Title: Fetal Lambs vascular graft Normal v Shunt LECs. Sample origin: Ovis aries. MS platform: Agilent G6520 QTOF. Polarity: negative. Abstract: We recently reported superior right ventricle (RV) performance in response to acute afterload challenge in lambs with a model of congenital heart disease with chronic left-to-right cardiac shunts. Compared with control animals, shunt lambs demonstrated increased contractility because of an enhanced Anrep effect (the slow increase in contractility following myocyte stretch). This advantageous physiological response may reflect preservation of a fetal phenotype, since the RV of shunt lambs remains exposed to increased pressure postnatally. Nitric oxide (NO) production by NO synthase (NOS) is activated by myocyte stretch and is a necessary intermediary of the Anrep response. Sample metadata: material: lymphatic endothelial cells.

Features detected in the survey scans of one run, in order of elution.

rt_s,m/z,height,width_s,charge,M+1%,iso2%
1440,325.180,8.7e2,9,-,-,-
1441,521.979,1.5e3,50,-,-,-
1441,500.850,1.3e3,11,-,-,-
1441,282.252,1.2e3,7,-,-,-
1441,354.854,9.7e2,31,-,-,-
1442,519.848,1.1e3,107,-,-,-
1442,253.025,1.0e3,8,-,-,-
1442,443.255,8.9e2,18,-,-,-
1443,252.905,1.2e3,30,-,-,-
1443,300.992,1.2e3,64,-,-,-
1443,380.905,1.1e3,8,-,-,-
1444,223.022,1.9e3,333,-,-,-
1444,257.923,1.2e3,62,-,-,-
1444,498.878,9.3e2,30,-,-,-
1445,193.029,1.5e3,16,-,-,-
1446,358.876,1.5e3,14,-,-,-
1446,462.902,1.1e3,39,-,-,-
1446,533.811,9.6e2,120,-,-,-
1447,138.939,1.0e3,91,-,-,-
1447,134.973,8.9e2,35,-,-,-
1448,196.882,1.5e3,14,-,-,-
1448,434.893,1.1e3,11,-,-,-
1448,233.043,9.2e2,7,-,-,-
1449,458.827,1.2e3,40,-,-,-
1449,338.977,9.6e2,12,-,-,-
1450,176.929,1.5e3,65,-,-,-
1450,1031.982,1.3e3,83,-,-,-
1451,186.976,1.5e3,17,-,-,-
1451,168.961,8.8e2,14,-,-,-
1453,234.920,1.6e3,94,-,-,-
1454,436.860,1.9e3,49,-,-,-
1454,291.200,8.8e2,55,-,-,-
1455,251.016,1.0e3,17,-,-,-
1456,196.879,1.6e3,10,-,-,-
1457,171.137,1.2e3,99,-,-,-
1457,233.040,1.0e3,17,-,-,-
1458,244.963,2.0e3,9,-,-,-
1458,500.849,1.3e3,13,-,-,-
1458,318.904,1.1e3,11,-,-,-
1458,176.978,8.8e2,19,-,-,-
